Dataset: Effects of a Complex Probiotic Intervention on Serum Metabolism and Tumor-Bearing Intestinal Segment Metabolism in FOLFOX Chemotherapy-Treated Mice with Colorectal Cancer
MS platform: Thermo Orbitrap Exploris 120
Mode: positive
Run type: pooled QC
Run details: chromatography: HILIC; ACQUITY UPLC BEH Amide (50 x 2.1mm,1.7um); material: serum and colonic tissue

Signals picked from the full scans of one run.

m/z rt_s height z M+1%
144.102 178 9.8e5 - -
158.012 178 9.5e5 - -
237.181 178 9.1e5 - -
171.149 178 8.1e5 - -
255.065 178 7.1e5 - -
369.169 178 6.8e5 - -
200.103 178 4.1e5 - -
167.031 178 4.0e5 - -
225.207 178 3.9e5 - -
323.039 179 2.8e6 - -
85.028 179 9.7e5 - -
201.934 179 8.6e5 - -
245.124 179 3.1e5 - -
160.901 179 2.4e6 - -
134.117 179 5.0e5 - -
174.124 179 3.1e5 - -
278.952 180 2.6e6 1 14
294.929 180 1.6e6 - -
183.005 180 1.5e6 - -
370.754 180 1.1e6 - -
139.915 180 8.3e5 - -
345.926 180 5.2e5 - -
350.896 180 4.0e5 - -
196.952 180 4.0e5 - -
120.966 180 3.5e5 - -
140.047 181 3.4e6 - -
387.936 181 2.4e6 - -
376.929 181 2.2e6 1 21
218.943 181 2.2e6 - -
289.959 181 1.8e6 - -
438.033 181 1.6e6 - -
392.906 181 1.6e6 - -
536.010 181 1.1e6 - -
485.914 181 1.1e6 - -
193.998 181 9.7e5 - -
389.935 181 6.9e5 - -
279.110 181 6.9e5 - -
490.883 181 6.3e5 - -
356.855 181 4.9e5 - -
220.941 181 3.9e5 - -
487.912 181 3.7e5 - -
189.967 181 3.5e5 - -
193.962 181 3.3e5 - -
176.891 181 2.6e5 - -
316.920 181 2.9e6 1 8
668.738 181 2.0e6 1 26
414.897 181 1.9e6 - -
122.924 181 8.7e5 - -
610.852 181 8.0e5 - -
583.891 181 7.9e5 - -
474.906 181 7.5e5 1 26
194.905 181 6.4e5 - -
237.892 181 6.2e5 - -
112.896 181 6.0e5 - -
572.883 181 5.7e5 - -
390.858 181 5.6e5 - -
416.895 181 5.3e5 - -
514.872 181 5.1e5 - -
335.868 181 4.5e5 - -
208.014 181 3.9e5 - -
433.845 181 3.9e5 - -
710.792 181 3.7e5 - -
516.832 181 3.6e5 - -
670.859 181 3.4e5 - -
394.904 181 3.3e5 - -
650.786 181 3.3e5 - -
588.860 181 3.3e5 - -
308.850 181 3.0e5 - -
614.811 181 2.9e5 - -
389.951 181 2.9e5 - -
534.825 181 2.8e5 - -
574.881 181 2.8e5 - -
79.990 181 2.5e5 - -
77.928 181 2.4e5 - -
434.867 182 3.5e6 - -
238.913 182 2.9e6 - -
584.815 182 2.8e6 - -
962.681 182 2.8e6 1 32
920.756 182 2.2e6 - -
960.691 182 2.1e6 1 42
318.878 182 2.1e6 - -
728.800 182 1.5e6 - -
586.813 182 1.5e6 - -
866.692 182 1.5e6 - -
964.666 182 1.4e6 1 43
922.755 182 1.4e6 - -
388.860 182 1.3e6 - -
334.873 182 1.2e6 - -
512.874 182 1.2e6 - -
140.936 182 1.2e6 - -
376.826 182 1.2e6 - -
815.717 182 1.1e6 - -
1060.657 182 1.1e6 - -
767.720 182 1.1e6 - -
814.722 182 1.1e6 - -
1058.668 182 1.0e6 - -
826.779 182 9.7e5 - -
474.803 182 9.6e5 - -
804.673 182 9.4e5 - -
220.901 182 9.2e5 - -
717.741 182 8.9e5 - -
624.750 182 8.2e5 - -
884.674 182 8.1e5 - -
883.678 182 7.9e5 - -
432.852 182 7.9e5 - -
716.745 182 7.8e5 - -
736.713 182 7.8e5 - -
835.683 182 7.6e5 - -
836.675 182 7.3e5 - -
294.879 182 7.2e5 - -
1062.642 182 7.2e5 - -
785.701 182 7.1e5 - -
787.687 182 6.9e5 - -
534.805 182 6.9e5 - -
514.832 182 6.8e5 - -
786.693 182 6.7e5 - -
706.696 182 6.2e5 - -
320.876 182 5.9e5 - -
737.706 182 5.9e5 - -
982.651 182 5.9e5 - -
718.731 182 5.7e5 - -
612.812 182 5.5e5 - -
416.855 182 5.3e5 - -
490.834 182 5.3e5 - -
572.784 182 5.1e5 - -
904.639 182 5.0e5 - -
984.633 182 4.6e5 - -
74.085 182 4.3e5 - -
935.645 182 4.0e5 - -
362.904 182 3.9e5 - -
708.694 182 3.6e5 - -
588.811 182 3.5e5 - -
334.919 182 3.5e5 - -
708.828 182 3.4e5 - -
756.680 182 3.3e5 - -
1002.614 182 3.3e5 - -
612.851 182 3.0e5 - -
712.790 182 2.4e5 - -
192.906 183 2.5e6 - -
608.718 183 1.0e6 - -
526.773 183 9.5e5 - -
806.657 183 9.1e5 1 39
728.761 183 8.6e5 - -
378.842 183 7.9e5 - -
166.951 183 7.8e5 - -
966.643 183 5.8e5 - -
610.720 183 5.6e5 - -
722.728 183 4.7e5 - -
837.667 183 4.5e5 - -
936.629 183 4.3e5 - -
887.643 183 3.8e5 - -
212.068 183 3.8e5 - -
672.722 183 3.7e5 - -
739.690 183 2.7e5 - -
385.185 183 2.5e5 - -
334.865 183 2.5e5 - -
476.782 183 2.4e5 - -
472.785 183 3.0e6 1 10
338.076 183 2.8e6 - -
630.782 183 2.7e6 1 15
428.796 183 2.7e6 - -
180.871 183 2.4e6 - -
274.852 183 2.0e6 - -
532.805 183 1.5e6 - -
632.761 183 1.2e6 - -
374.809 183 1.2e6 - -
570.761 183 1.0e6 1 16
156.042 183 9.9e5 - -
670.718 183 8.6e5 - -
182.888 183 8.3e5 - -
280.865 183 6.8e5 - -
510.741 183 6.5e5 - -
534.783 183 6.0e5 - -
376.807 183 5.8e5 - -
276.850 183 5.3e5 - -
454.832 183 4.5e5 - -
512.741 183 4.5e5 - -
634.764 183 4.5e5 - -
536.785 183 3.7e5 - -
282.862 183 3.7e5 - -
184.886 183 3.5e5 - -
334.815 183 2.8e5 - -
412.764 184 2.8e6 1 7
86.909 184 2.3e6 - -
474.764 184 1.2e6 - -
634.740 184 7.5e5 - -
672.698 184 6.2e5 - -
476.763 184 5.3e5 - -
222.823 184 5.2e5 - -
572.739 184 4.8e5 - -
246.156 184 4.4e5 - -
224.821 184 3.4e5 - -
331.209 184 3.1e5 - -
512.719 184 2.7e5 - -
550.677 184 2.5e5 - -
674.675 185 5.7e5 1 17
636.719 185 5.2e5 - -
284.064 185 4.3e5 - -
138.919 185 4.1e5 - -
574.719 185 4.0e5 - -
